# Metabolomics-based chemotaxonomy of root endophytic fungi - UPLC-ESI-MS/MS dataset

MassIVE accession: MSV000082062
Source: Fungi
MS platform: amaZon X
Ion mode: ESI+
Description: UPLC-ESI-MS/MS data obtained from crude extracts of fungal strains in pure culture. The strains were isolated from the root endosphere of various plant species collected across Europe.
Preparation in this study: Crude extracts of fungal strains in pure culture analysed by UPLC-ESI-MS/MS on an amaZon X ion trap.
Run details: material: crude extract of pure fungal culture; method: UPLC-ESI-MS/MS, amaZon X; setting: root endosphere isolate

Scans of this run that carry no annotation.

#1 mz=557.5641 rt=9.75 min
[202.2340,13],[223.1392,13],[265.1523,12],[325.2694,17],[365.2829,12],[379.3161,12],[383.2684,14],[395.3207,18],[401.4352,13],[409.3708,13],[419.3853,16],[423.3270,20],[429.4308,13],[437.3018,27],[451.4032,15],[521.4044,84],[522.2228,17],[522.4521,20],[538.2688,22],[539.3610,100],[540.3082,55],[541.3347,24]

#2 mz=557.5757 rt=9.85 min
[177.0826,11],[243.2028,29],[261.1235,12],[277.2614,32],[279.2217,100],[295.2947,13],[386.2854,13],[403.3250,35],[415.2817,18],[483.1946,22],[496.1575,12],[499.2059,11],[521.3599,43],[522.3594,25],[523.1755,10],[525.2280,20],[538.2789,81],[539.3632,74],[540.2949,73],[541.0737,13],[541.3441,20],[555.1993,94]

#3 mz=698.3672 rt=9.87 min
[305.1064,20],[400.1863,100],[401.1892,40],[402.2193,62],[403.1904,22],[417.1888,25],[419.1874,24],[452.1245,15],[528.4307,18],[587.1991,16],[604.2319,20],[606.2084,17],[646.2043,19],[647.1942,27],[648.2213,62],[649.3044,25],[650.2290,67],[651.2330,22],[678.2195,34],[679.2073,21],[680.2283,30],[681.1943,14]

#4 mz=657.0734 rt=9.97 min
[245.1588,6],[259.0959,3],[263.1100,3],[275.1274,8],[280.0988,4],[301.2041,5],[313.1959,3],[319.1611,5],[331.1705,24],[332.1889,4],[333.2056,6],[341.2331,6],[351.2613,4],[359.1982,9],[360.0892,4],[377.1915,25],[378.1734,7],[379.1821,18],[413.6933,9],[414.1180,100],[600.2220,7],[638.2199,14]

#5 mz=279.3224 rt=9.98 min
[121.1379,15],[131.1268,13],[135.0065,17],[137.1167,26],[149.0739,18],[151.1170,13],[153.1083,15],[159.1260,12],[161.0907,12],[163.1451,17],[165.0907,12],[167.1223,34],[173.1292,16],[177.1394,13],[187.1131,14],[195.1236,17],[201.2117,20],[219.1766,19],[223.1435,13],[243.1712,100],[261.1566,99],[262.1034,13]

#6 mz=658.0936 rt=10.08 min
[221.1160,9],[242.2094,6],[245.1057,17],[275.1741,11],[280.0303,12],[293.1245,14],[303.1028,11],[319.2532,7],[321.1402,7],[343.1274,10],[347.0468,7],[361.1893,19],[365.1234,10],[370.2158,6],[377.1989,24],[379.1416,57],[383.2175,6],[414.0959,100],[414.8873,18],[415.1337,25],[600.1685,13],[640.1978,10]

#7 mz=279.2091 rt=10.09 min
[121.0836,15],[135.1320,38],[145.1394,14],[147.0894,16],[149.0859,34],[153.0768,18],[159.0540,20],[161.1275,32],[163.0971,17],[165.0963,15],[167.0349,20],[177.1317,24],[179.1975,30],[195.1302,18],[217.2084,16],[219.2018,24],[221.1760,15],[237.0963,18],[243.2070,100],[259.1296,28],[260.1907,14],[261.1340,81]

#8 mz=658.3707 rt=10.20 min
[245.1553,22],[275.1319,20],[315.0891,16],[332.2054,27],[333.1419,33],[336.1016,15],[351.1545,18],[363.1640,17],[367.1634,22],[377.0549,12],[378.1262,18],[379.1487,92],[380.2280,17],[396.2774,17],[414.1010,100],[415.1403,44],[579.2280,13],[597.1711,17],[620.2521,16],[639.2080,17],[640.2540,37],[641.3604,29]

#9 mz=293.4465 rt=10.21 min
[104.9356,6],[107.1436,14],[109.1143,15],[137.0457,75],[145.0779,5],[147.1553,5],[155.0516,4],[157.0570,4],[159.0592,7],[163.1249,10],[165.1815,41],[166.2134,4],[173.1330,5],[191.0930,9],[197.0574,6],[215.0637,6],[229.2681,8],[239.1136,14],[257.1208,19],[274.1951,8],[275.1821,100],[276.1174,13]

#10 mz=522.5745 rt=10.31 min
[184.0434,100],[185.0637,5],[346.0531,1],[429.4282,1],[462.3033,1],[475.8985,1],[504.2704,81],[505.2861,23],[506.2461,3]

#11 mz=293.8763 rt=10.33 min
[107.1255,7],[109.0989,21],[121.1374,5],[137.0917,84],[138.1096,8],[147.1715,7],[155.0719,5],[159.1377,5],[163.1925,7],[165.1359,47],[166.1098,5],[173.1041,7],[177.1628,5],[187.0887,7],[191.0902,5],[215.1779,8],[229.1833,7],[239.1716,16],[240.1420,4],[257.1537,18],[275.1618,100],[276.1705,21]

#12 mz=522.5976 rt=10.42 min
[184.0368,61],[185.1161,1],[267.1392,2],[383.0942,1],[398.7722,1],[409.2331,2],[437.1672,2],[439.1422,3],[440.0902,2],[451.1494,2],[452.1583,2],[463.1325,2],[480.1345,1],[482.1649,2],[489.4266,1],[492.1386,1],[502.5529,1],[503.2373,6],[504.3049,100],[505.3098,26],[506.3250,6],[512.8257,1]

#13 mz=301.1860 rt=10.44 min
[147.0532,3],[176.9906,4],[185.1163,4],[188.9399,5],[202.2067,5],[203.0230,2],[212.9593,3],[223.0216,2],[231.1538,5],[239.0219,2],[243.0845,4],[245.0747,30],[256.2089,2],[257.0844,3],[263.1783,2],[265.2597,4],[277.9595,3],[279.0531,3],[280.2736,2],[281.2606,100],[282.2054,23],[284.1465,6]

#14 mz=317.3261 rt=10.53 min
[119.0836,22],[123.0493,18],[127.1465,39],[145.0207,17],[153.0205,17],[175.0220,24],[177.0220,65],[189.1775,20],[203.1154,55],[243.1154,39],[254.2720,16],[260.9268,19],[271.2708,17],[278.1152,18],[278.8342,21],[281.1378,64],[288.1329,39],[297.1193,64],[298.1780,45],[299.2122,27],[300.3656,72],[308.2095,100]

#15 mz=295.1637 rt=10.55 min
[109.0472,6],[119.1214,3],[137.0726,16],[147.0706,3],[149.1036,2],[159.0740,4],[161.1668,3],[165.0729,7],[167.1259,23],[173.1242,2],[175.1265,5],[177.1485,2],[185.1779,3],[193.0750,2],[217.2327,5],[231.1339,3],[241.1365,17],[249.2084,2],[259.2048,11],[275.2216,2],[277.1907,100],[278.2077,4]

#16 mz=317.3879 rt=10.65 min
[105.1081,31],[173.0792,33],[199.0738,21],[215.0734,37],[216.8348,38],[221.1153,23],[234.9906,19],[241.7393,21],[245.1155,23],[246.2408,19],[255.2696,27],[257.0530,52],[259.2408,24],[263.0532,22],[264.9912,34],[270.0472,25],[274.2049,41],[286.0193,57],[289.0843,65],[297.1738,62],[298.3154,58],[299.1390,100]

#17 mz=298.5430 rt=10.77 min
[122.0845,20],[125.0215,7],[148.9899,8],[161.0534,9],[192.0205,6],[193.2091,16],[195.9907,10],[238.9907,12],[241.0524,9],[242.0214,15],[243.0531,27],[247.1153,16],[252.1265,22],[255.2411,25],[259.9595,9],[261.2603,38],[263.1780,22],[278.1780,25],[279.1112,100],[279.3306,55],[280.1367,38],[281.2395,7]

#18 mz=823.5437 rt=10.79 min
[406.1934,29],[407.1651,23],[423.2377,31],[477.2728,41],[501.1367,30],[503.1968,44],[551.1885,27],[569.2502,43],[623.1816,82],[624.1721,21],[677.2448,47],[695.2651,23],[751.3122,72],[753.2359,24],[769.2758,63],[803.4949,100],[804.4238,97],[805.3453,69],[806.3051,44],[806.5524,34],[820.4009,22],[821.4081,28]

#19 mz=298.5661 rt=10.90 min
[109.1352,11],[133.0768,4],[149.1588,10],[163.2088,4],[183.2158,19],[187.2093,6],[191.1146,3],[201.1465,3],[209.1765,15],[213.9579,3],[215.1781,4],[223.0843,10],[229.9899,4],[237.1774,3],[243.1722,8],[251.1779,10],[261.1960,15],[268.0532,9],[270.3040,7],[279.1604,100],[280.1342,3],[281.3342,4]

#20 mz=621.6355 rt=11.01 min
[242.0710,2],[264.0226,1],[289.1279,3],[307.1038,100],[308.1187,12],[309.0621,6],[310.0783,1],[329.1280,2],[343.1162,1],[347.2011,1],[365.1086,11],[366.2775,1],[563.1377,1],[575.2927,2],[593.3511,1],[602.2440,2],[603.4083,8],[604.2798,5],[604.4578,2],[605.3367,1]

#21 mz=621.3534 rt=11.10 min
[307.1425,33],[308.1112,3],[309.1346,3],[365.1558,5],[437.2326,2],[499.3353,78],[500.3380,100],[501.3415,20],[515.2588,3],[516.3887,2],[539.3217,13],[540.2518,14],[577.3537,3],[585.3243,14],[589.1105,3],[602.2878,6],[603.2040,8],[603.4568,3],[604.3530,9],[605.3234,3],[619.2464,43],[619.5178,9]

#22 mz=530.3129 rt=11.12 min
[171.0977,7],[173.1092,28],[175.1680,6],[197.0880,8],[265.2029,8],[283.1912,60],[284.2357,12],[360.0987,9],[385.1472,10],[386.1017,6],[392.1493,7],[402.1865,72],[403.2047,21],[419.1867,13],[420.1773,100],[421.2120,24],[424.2384,9],[493.3147,7],[510.3515,37],[511.3720,41],[512.2691,36],[513.2285,15]

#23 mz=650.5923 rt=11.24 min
[236.0684,100],[237.0780,12],[238.0429,8],[272.0793,2],[293.2093,3],[294.0840,15],[481.4913,3],[505.3208,3],[531.2608,3],[547.2383,4],[548.2305,4],[548.5250,3],[573.3342,2],[575.4734,3],[587.3261,3],[588.4313,3],[591.2094,2],[604.3810,4],[632.2573,7],[632.5388,3],[633.3499,4],[634.4118,3]

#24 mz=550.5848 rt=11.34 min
[167.0414,8],[171.1175,7],[183.9989,9],[236.0522,100],[237.0519,20],[238.0043,13],[271.1953,6],[272.0897,10],[274.9871,24],[278.9896,7],[294.1138,10],[295.0566,12],[335.2059,6],[405.2485,12],[445.2354,9],[446.3666,8],[489.2718,9],[531.2646,10],[532.2745,12],[533.1724,27],[534.2420,19],[534.3979,7]

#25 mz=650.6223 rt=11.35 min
[236.0618,100],[237.0745,11],[238.1226,8],[281.0425,9],[294.0775,22],[344.3423,8],[353.3050,7],[464.3178,8],[481.2686,7],[493.2059,7],[564.1539,7],[568.8658,7],[604.4358,14],[608.0531,6],[617.2620,9],[631.1954,13],[632.1848,21],[632.4042,15],[632.7502,6],[633.2813,23],[633.5082,7],[634.2742,14]

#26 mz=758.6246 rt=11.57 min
[404.3504,3],[420.2990,23],[421.3376,5],[422.3508,9],[423.3077,3],[440.1940,8],[441.1805,3],[484.1411,3],[502.2039,15],[503.1732,4],[680.3737,4],[694.4576,3],[696.4042,3],[697.3635,3],[711.5060,2],[712.4175,2],[738.3345,10],[738.5604,6],[739.4252,10],[740.4022,100],[741.3935,49],[742.3650,8]

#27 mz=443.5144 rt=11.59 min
[135.1441,11],[153.0671,32],[189.1175,8],[205.1492,21],[207.0022,8],[221.1450,14],[259.1769,7],[271.0763,6],[277.1603,10],[340.1745,6],[343.1809,6],[344.2265,6],[397.2790,12],[398.2951,7],[407.2004,27],[408.2116,10],[415.2215,9],[424.2531,25],[424.7395,8],[425.2614,100],[426.2642,43],[427.3604,12]

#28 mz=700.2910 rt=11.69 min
[244.1312,6],[245.0688,44],[246.1018,10],[277.1465,7],[295.2317,16],[309.1317,8],[337.1545,14],[339.1285,30],[344.3002,13],[353.9762,7],[354.8442,7],[355.1834,26],[636.2043,6],[655.2878,6],[664.4612,11],[665.3853,6],[680.3666,34],[681.2985,45],[681.4755,8],[681.7719,7],[682.4536,100],[683.3846,47]

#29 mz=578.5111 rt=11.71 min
[218.0723,2],[264.0766,3],[322.1230,2],[328.1888,1],[405.2784,2],[423.3783,3],[440.2136,1],[514.3139,1],[532.3348,100],[533.3333,42],[534.3743,9],[541.2354,1],[548.4059,1],[550.3461,12],[551.2946,33],[552.3265,8],[553.4258,1],[560.3220,5],[561.4326,3],[562.4007,5]

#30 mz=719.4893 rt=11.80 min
[317.1832,29],[335.1545,39],[379.2885,17],[396.2737,11],[405.0909,13],[407.3211,23],[457.2631,10],[483.3010,10],[484.2267,16],[485.2114,11],[633.3375,10],[646.3290,11],[673.4647,37],[674.4376,16],[691.4285,47],[692.3777,15],[699.3126,42],[700.5093,10],[701.4068,100],[702.3282,24],[702.5337,18],[703.3953,60]

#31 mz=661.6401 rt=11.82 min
[241.0903,11],[259.1205,12],[277.1955,42],[278.2714,13],[293.1976,29],[294.1726,17],[295.1698,26],[324.1443,13],[349.2302,28],[367.2435,85],[368.2515,30],[385.1855,26],[495.2077,14],[543.3770,29],[570.3514,19],[588.3516,24],[608.4893,14],[625.4221,19],[642.2344,15],[643.3213,100],[643.5110,16],[644.3804,41]

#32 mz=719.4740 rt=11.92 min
[315.1699,8],[317.1637,9],[333.1936,33],[335.1299,8],[337.2310,8],[377.1471,8],[403.2357,10],[405.2003,13],[407.2537,25],[475.3036,45],[476.4033,14],[673.4208,10],[674.4484,14],[675.3951,8],[681.3549,8],[683.2612,8],[685.3793,7],[699.3911,100],[700.3779,46],[701.3406,29],[702.3565,15],[703.4203,74]

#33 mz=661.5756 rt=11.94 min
[293.2190,11],[332.1566,18],[347.1985,11],[349.2292,12],[365.1653,22],[366.1672,10],[367.1921,43],[383.3111,13],[385.2331,18],[543.2725,31],[571.3174,10],[573.2128,13],[613.2417,9],[614.2632,11],[616.2908,10],[625.4089,21],[626.3223,10],[641.9175,9],[642.4017,51],[643.3810,100],[644.3826,57],[659.4467,14]

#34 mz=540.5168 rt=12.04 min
[161.0480,29],[162.0085,9],[173.0772,16],[177.8797,10],[179.0128,24],[224.0359,11],[233.0306,14],[236.0898,14],[243.1401,21],[246.0943,28],[248.0707,25],[259.1632,13],[261.2038,100],[262.2804,19],[264.0562,21],[280.0772,11],[282.1128,22],[449.2220,17],[467.2951,9],[490.1933,11],[491.2306,9],[522.2688,19]

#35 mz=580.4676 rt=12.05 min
[213.9855,30],[236.0274,38],[237.0443,19],[245.1681,24],[255.1696,19],[294.0453,25],[301.1401,31],[302.0351,100],[303.0772,24],[314.3241,21],[349.1773,17],[435.5110,19],[468.2800,18],[522.2791,21],[533.3061,20],[535.4705,17],[544.7104,19],[561.3779,44],[562.2347,53],[562.5836,53],[563.0115,31],[564.3743,22]

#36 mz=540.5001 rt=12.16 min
[159.0866,15],[161.0468,20],[179.0443,22],[187.1294,26],[243.1280,47],[243.2958,17],[246.0689,19],[247.9956,30],[259.1043,17],[261.1697,100],[262.1371,33],[264.0828,23],[282.1035,18],[283.0968,34],[367.1775,15],[411.2196,40],[493.3692,15],[495.2477,15],[496.3185,22],[521.3551,19],[522.2457,51],[523.3573,49]

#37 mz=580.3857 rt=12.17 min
[236.0581,20],[250.2112,7],[280.1297,10],[294.0609,22],[300.1586,8],[302.0321,15],[303.0959,7],[323.1470,8],[354.2396,7],[435.2400,16],[436.2368,8],[532.4720,9],[533.4176,14],[544.5389,51],[545.5070,18],[546.3691,10],[560.3375,20],[561.1635,16],[561.4057,13],[562.4281,100],[563.3870,37],[564.4368,42]

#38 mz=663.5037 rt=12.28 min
[243.2028,6],[261.1363,5],[277.1232,7],[279.2095,16],[295.2081,19],[297.1936,17],[298.2021,4],[321.1898,6],[339.3364,5],[349.2476,24],[365.1933,5],[367.2092,100],[368.1782,22],[369.2499,6],[385.2223,44],[386.1808,14],[465.2907,5],[483.1398,6],[609.4253,4],[627.3936,10],[645.4039,33],[646.4193,24]

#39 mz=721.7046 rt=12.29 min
[319.1900,40],[337.2750,38],[379.2190,33],[407.2556,50],[459.2692,27],[485.1887,33],[486.2419,27],[487.2883,37],[488.3579,17],[592.4786,11],[637.4332,15],[675.3669,16],[676.5078,15],[677.4515,11],[693.4900,39],[694.3872,13],[695.5517,13],[701.3696,35],[702.4615,34],[703.4191,100],[704.4888,35],[705.3791,19]

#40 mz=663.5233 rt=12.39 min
[277.2070,11],[279.2136,13],[295.2123,8],[339.2698,8],[349.2743,21],[350.2643,13],[365.2695,11],[367.2248,100],[368.2757,15],[385.2301,32],[386.1768,6],[543.3618,9],[551.3607,5],[578.4143,7],[587.4828,6],[607.3190,8],[627.3839,10],[643.3947,11],[644.2130,6],[644.5218,9],[645.4219,50],[646.4318,26]

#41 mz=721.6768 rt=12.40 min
[317.2045,8],[319.2319,8],[335.2346,76],[336.2042,23],[337.2603,18],[405.2565,12],[407.2226,100],[408.2320,29],[409.2043,8],[464.3371,17],[485.3088,10],[559.4033,7],[659.4167,8],[675.3271,12],[683.2926,13],[691.4381,12],[693.3456,9],[694.4124,11],[701.4030,91],[702.4570,55],[703.4423,30],[704.4062,23]

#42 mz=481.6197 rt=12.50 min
[171.1471,1],[283.8971,2],[355.1831,100],[356.1966,25],[382.9423,2],[384.3029,2],[409.3093,1],[411.7851,1],[447.3030,1],[453.3750,25],[463.1959,1],[463.8985,1],[464.2457,5],[465.1864,1]

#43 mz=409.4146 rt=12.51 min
[155.1105,12],[173.1165,14],[209.1323,14],[211.1134,94],[225.1487,21],[237.9805,14],[241.1521,30],[251.1247,21],[263.1201,13],[264.1039,23],[265.1528,32],[267.0721,43],[268.1548,11],[269.1553,79],[270.0889,23],[283.1894,29],[284.1960,22],[285.0787,14],[374.1659,12],[390.2637,31],[391.2795,100],[392.2014,33]

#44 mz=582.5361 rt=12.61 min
[199.0693,18],[214.0367,18],[216.1103,11],[228.1078,15],[230.0499,21],[242.0031,10],[245.9679,10],[270.0278,12],[284.0475,15],[302.0490,100],[477.0738,12],[488.2771,27],[489.1996,15],[504.2466,11],[522.3220,24],[534.3641,14],[535.2109,18],[539.3345,11],[549.7720,11],[564.4413,57],[565.4420,31],[566.3247,11]

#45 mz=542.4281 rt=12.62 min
[161.0770,44],[175.1397,17],[178.1108,23],[179.0452,16],[187.0535,12],[202.0817,12],[208.0834,28],[220.0852,12],[230.0191,13],[232.0831,14],[245.2260,35],[246.1602,11],[248.0454,100],[248.9787,12],[261.1633,22],[263.2034,84],[264.1288,17],[280.0516,14],[282.0704,17],[470.2768,13],[493.2054,11],[524.3241,16]

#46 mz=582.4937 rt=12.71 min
[213.9914,98],[227.0798,92],[228.0236,67],[254.1090,28],[271.0122,100],[281.2813,31],[284.0220,30],[302.0263,91],[303.1567,45],[308.2596,32],[326.1782,28],[415.1466,28],[489.2401,67],[501.1787,29],[530.4290,33],[531.1724,34],[532.1761,89],[533.3195,72],[534.1925,73],[563.2357,91],[564.1467,52],[564.4189,59]

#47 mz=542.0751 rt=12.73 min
[161.0553,32],[162.0812,7],[163.0967,10],[173.0324,7],[178.0805,20],[179.0520,15],[185.0687,8],[187.1615,9],[208.0345,12],[220.0481,11],[243.1185,28],[244.1925,9],[245.1889,13],[247.0890,10],[248.0556,46],[249.0991,10],[261.1986,100],[262.2118,32],[263.1818,9],[264.1161,7],[282.0816,18],[522.3025,13]

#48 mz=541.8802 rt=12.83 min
[159.0368,12],[161.0574,48],[173.1360,19],[178.0494,13],[179.0675,22],[188.0540,10],[203.1291,13],[208.0864,21],[230.0464,19],[243.2178,64],[245.1326,20],[246.1476,13],[248.0531,91],[249.0376,14],[261.1879,100],[262.1544,23],[263.1818,27],[264.1431,20],[282.0347,21],[523.2428,27],[524.3375,12],[525.2910,27]

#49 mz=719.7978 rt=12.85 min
[315.2227,27],[317.2188,32],[333.1839,83],[335.2234,48],[337.2291,25],[405.1796,15],[407.2278,30],[421.2038,17],[457.2519,16],[473.2462,15],[580.2762,15],[673.3870,22],[681.3454,14],[682.4717,21],[691.4822,31],[699.3038,39],[699.5463,23],[700.3599,62],[701.4178,100],[702.4368,61],[703.3812,29],[717.4987,19]

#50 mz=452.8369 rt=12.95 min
[184.1931,6],[310.3858,11],[311.3328,4],[312.3827,100],[436.2452,2],[443.7718,1]

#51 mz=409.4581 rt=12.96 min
[173.0784,16],[199.1316,13],[209.1004,21],[211.1180,16],[223.0467,16],[225.1604,12],[227.0762,12],[239.0950,17],[249.1481,25],[265.1613,23],[266.0498,13],[267.1392,81],[269.1059,12],[283.1833,22],[284.1441,81],[285.1486,64],[307.1188,25],[321.1432,14],[352.2254,12],[365.3231,34],[391.2712,100],[392.3424,19]

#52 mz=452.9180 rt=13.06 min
[172.1894,7],[295.1649,16],[309.1520,58],[310.3455,6],[311.1217,7],[312.3655,100],[313.3873,33],[325.1503,43],[339.1914,6],[341.1635,6],[410.2718,6],[411.1777,49],[413.2316,45],[431.2718,11],[431.5203,8],[432.0665,16],[432.5137,12],[433.1632,27],[433.5272,10],[433.9661,7],[435.2339,20],[436.3253,7]

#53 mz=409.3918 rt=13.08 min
[209.0501,8],[211.1872,6],[213.0654,6],[225.1428,8],[227.1016,12],[267.1418,26],[269.1776,10],[283.0775,20],[284.1302,35],[285.1010,19],[295.0789,7],[307.0787,7],[309.2308,11],[311.3162,7],[320.1950,6],[325.2146,14],[363.1683,7],[365.1782,8],[381.2526,6],[390.3103,7],[391.2582,100],[392.2634,14]

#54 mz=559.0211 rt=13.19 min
[214.0493,11],[219.9729,9],[228.0007,32],[246.0039,20],[250.1046,9],[264.0842,10],[278.0497,31],[302.0186,36],[437.1727,15],[439.2834,100],[440.2970,27],[452.0977,8],[455.3596,8],[479.3490,24],[482.2664,12],[500.3336,8],[510.2296,14],[529.3572,10],[530.0204,17],[531.3167,9],[540.2114,32],[542.2974,8]

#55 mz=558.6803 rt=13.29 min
[213.9995,37],[226.1180,9],[226.9952,11],[228.0660,21],[254.0058,9],[263.9606,8],[271.0153,34],[284.0600,13],[302.0699,100],[303.1390,16],[323.2112,9],[333.1652,10],[437.2529,20],[439.3408,38],[440.3963,10],[479.3027,12],[480.2748,11],[514.2878,12],[530.2882,9],[539.2244,10],[540.2409,23],[541.2418,12]

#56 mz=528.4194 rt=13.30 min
[171.1111,6],[173.1044,8],[175.1642,8],[187.1312,9],[189.1210,7],[197.2241,7],[215.0636,10],[239.1699,6],[281.1927,25],[295.2104,7],[297.2516,19],[305.2239,6],[323.2127,42],[324.2767,11],[392.1620,33],[393.0710,11],[406.1407,19],[418.1625,100],[419.2146,19],[420.1501,70],[421.1800,29],[510.2106,12]

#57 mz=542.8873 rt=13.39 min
[161.0502,51],[163.0808,9],[178.0642,21],[188.0475,5],[189.1949,6],[202.0415,5],[203.1037,7],[208.1183,16],[220.1740,4],[230.1021,5],[245.2890,27],[246.2121,6],[247.9914,100],[248.9736,11],[263.2119,48],[264.0591,6],[265.1766,10],[323.1465,4],[468.3261,4],[482.3444,10],[510.2552,5],[526.3385,5]

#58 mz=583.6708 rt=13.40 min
[209.9282,9],[214.0781,16],[227.9928,25],[230.0288,8],[270.0396,7],[300.9933,12],[302.0670,39],[389.2316,10],[490.2831,100],[490.9799,17],[491.2440,26],[492.3112,16],[532.3003,7],[533.2394,38],[534.2446,54],[535.1147,9],[536.2073,18],[548.4283,7],[564.2029,66],[565.1193,8],[565.3996,9],[566.3769,9]

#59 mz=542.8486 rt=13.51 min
[161.0614,68],[163.1698,8],[175.1710,9],[178.0649,37],[179.0255,12],[187.0930,9],[202.0302,12],[203.1270,9],[204.0984,8],[208.0280,14],[220.0329,10],[230.0365,14],[245.2153,32],[246.0597,11],[248.0247,100],[249.0227,16],[262.0121,8],[263.2026,86],[264.1274,11],[265.2223,12],[510.2894,12],[524.3274,15]

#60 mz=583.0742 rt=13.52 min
[228.1016,3],[255.1133,6],[301.0078,15],[302.1194,7],[469.2664,3],[490.3083,13],[491.2494,5],[509.4290,6],[533.2155,7],[534.2870,13],[535.2851,3],[547.3116,3],[548.4839,7],[549.3549,4],[556.4012,3],[563.2800,4],[563.5881,3],[564.4171,22],[565.3516,17],[565.6853,3],[566.4133,100],[567.3896,7]

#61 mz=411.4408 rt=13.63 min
[135.1045,8],[173.1021,9],[191.1007,14],[199.0421,6],[227.1664,8],[229.1239,12],[241.2260,14],[267.1096,8],[269.1212,38],[270.1744,8],[271.1475,7],[285.1410,21],[287.1497,15],[295.2524,6],[309.2199,9],[323.1498,7],[341.2220,17],[353.2590,100],[354.2362,22],[391.2678,8],[393.2404,33],[394.2095,10]

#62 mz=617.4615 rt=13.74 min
[202.0120,21],[227.1720,18],[248.0411,26],[300.2330,16],[314.1747,24],[317.0545,21],[335.1967,46],[337.2278,100],[364.1612,16],[499.2555,31],[509.3967,17],[511.5395,15],[555.3221,31],[568.0660,17],[571.2567,22],[581.4036,28],[597.4785,21],[597.9393,29],[598.4556,66],[599.1207,17],[599.3994,45],[600.4620,60]

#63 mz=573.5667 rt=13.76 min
[280.2028,25],[293.2214,34],[295.1686,60],[354.7095,41],[397.3260,47],[399.3203,23],[433.1522,34],[439.3048,37],[441.3430,23],[455.3015,71],[528.4088,33],[529.3882,29],[535.2222,45],[536.2777,23],[551.2256,36],[553.3174,39],[554.2882,100],[555.3307,66],[556.3700,92],[557.2567,30],[565.0947,28],[568.8362,30]
